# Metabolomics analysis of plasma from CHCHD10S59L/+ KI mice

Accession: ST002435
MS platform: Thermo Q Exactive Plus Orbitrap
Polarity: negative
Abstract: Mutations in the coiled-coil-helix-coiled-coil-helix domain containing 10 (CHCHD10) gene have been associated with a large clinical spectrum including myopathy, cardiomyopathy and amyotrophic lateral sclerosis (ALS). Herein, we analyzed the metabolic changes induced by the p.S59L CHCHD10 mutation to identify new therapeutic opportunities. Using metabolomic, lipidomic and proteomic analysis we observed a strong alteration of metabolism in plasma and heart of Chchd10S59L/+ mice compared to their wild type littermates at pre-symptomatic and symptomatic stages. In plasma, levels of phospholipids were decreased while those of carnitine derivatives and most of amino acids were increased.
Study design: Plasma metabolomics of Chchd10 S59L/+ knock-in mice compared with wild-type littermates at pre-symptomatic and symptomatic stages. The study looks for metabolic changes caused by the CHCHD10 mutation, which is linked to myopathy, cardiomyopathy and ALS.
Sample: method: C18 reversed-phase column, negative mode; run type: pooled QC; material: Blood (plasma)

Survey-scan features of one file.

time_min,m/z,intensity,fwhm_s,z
14.15,403.159,5.8e5,3,1
14.15,507.195,4.2e5,2,1
14.15,501.179,3.0e5,2,1
14.15,575.183,2.1e5,2,-
14.15,794.445,1.7e5,5,-
14.15,637.153,1.6e5,2,-
14.15,433.191,4.7e5,2,1
14.15,480.310,4.3e5,4,1
14.16,299.260,5.3e5,3,1
14.17,419.317,5.8e5,3,1
14.17,401.291,3.7e5,2,1
14.17,526.352,5.1e5,11,1
14.17,466.167,2.7e5,4,1
14.17,114.989,2.2e5,15,-
14.17,687.158,2.2e5,4,-
14.17,695.435,1.9e5,6,-
14.17,711.414,1.6e5,2,1
14.17,461.202,1.5e5,4,-
14.18,483.196,8.6e5,3,1
14.18,551.183,5.2e5,3,1
14.18,613.154,3.4e5,5,-
14.18,325.239,3.3e5,2,1
14.18,429.159,1.9e5,2,1
14.18,717.430,1.8e5,2,1
14.18,581.456,1.7e5,2,1
14.18,477.179,6.8e5,3,1
14.18,427.164,4.2e5,3,-
14.18,649.443,3.3e5,2,1
14.18,619.171,2.7e5,3,1
14.18,331.123,2.3e5,5,-
14.18,407.248,1.6e5,12,-
14.18,424.156,1.6e5,3,-
14.19,545.166,4.9e5,4,1
14.19,690.436,2.0e5,5,-
14.19,643.426,1.9e5,2,-
14.19,704.416,1.7e5,8,-
14.19,681.142,1.9e5,5,1
14.20,408.162,2.4e5,5,1
14.21,114.933,6.7e5,2,-
14.21,405.302,1.7e5,3,-
14.22,102.956,4.8e5,23,-
14.22,354.302,2.1e5,3,1
14.23,75.007,2.3e5,75,-
14.23,328.890,1.6e5,8,-
14.24,362.941,2.9e5,14,-
14.24,429.302,1.6e5,3,1
14.25,114.933,6.9e5,4,-
14.25,656.886,2.4e5,12,-
14.25,260.917,1.6e5,14,-
14.26,433.333,8.3e5,3,1
14.26,501.321,2.1e5,3,1
14.26,145.923,3.0e5,9,1
14.27,491.323,3.9e5,3,-
14.27,327.255,2.5e5,2,1
14.27,306.919,1.8e5,14,-
14.27,576.864,1.8e5,12,-
14.27,184.915,3.1e5,18,-
14.28,372.902,2.5e5,12,-
14.28,830.593,2.3e5,21,-
14.28,644.852,1.6e5,9,-
14.28,514.894,7.7e5,12,-
14.28,582.882,5.0e5,12,1
14.28,650.869,3.0e5,10,-
14.28,61.987,2.1e5,67,-
14.28,832.608,1.9e5,14,-
14.28,718.857,1.9e5,12,-
14.29,396.892,2.7e5,10,-
14.29,440.889,2.8e5,13,-
14.29,698.426,2.7e5,5,1
14.29,508.877,2.3e5,11,-
14.29,802.562,1.9e5,18,-
14.29,509.397,1.6e5,3,-
14.31,449.151,2.2e5,10,-
14.31,847.547,1.9e5,6,-
14.31,637.392,1.9e5,7,-
14.32,114.933,7.1e5,8,-
14.33,636.388,4.9e5,8,-
14.33,552.368,3.3e5,9,-
14.33,299.223,1.8e5,5,1
14.33,499.413,1.8e5,2,1
14.33,313.239,1.9e5,3,-
14.33,421.297,1.6e5,2,-
14.33,429.302,1.6e5,3,-
14.34,329.249,6.2e5,3,1
14.35,159.946,1.6e5,10,-
14.35,100.932,6.5e5,1,-
14.36,145.923,2.7e5,4,-
14.36,90.932,2.5e5,7,-
14.36,368.317,1.6e5,5,-
14.36,655.311,1.7e5,9,-
14.37,558.334,4.6e5,6,-
14.38,173.925,4.4e5,11,-
14.38,100.925,4.4e5,8,-
14.38,395.278,3.6e5,2,1
14.38,509.344,1.6e5,5,-
14.38,772.326,8.8e5,5,1
14.38,698.321,4.3e5,5,1
14.38,840.313,3.7e5,5,1
14.38,834.296,2.6e5,5,1
14.38,622.373,2.3e5,6,-
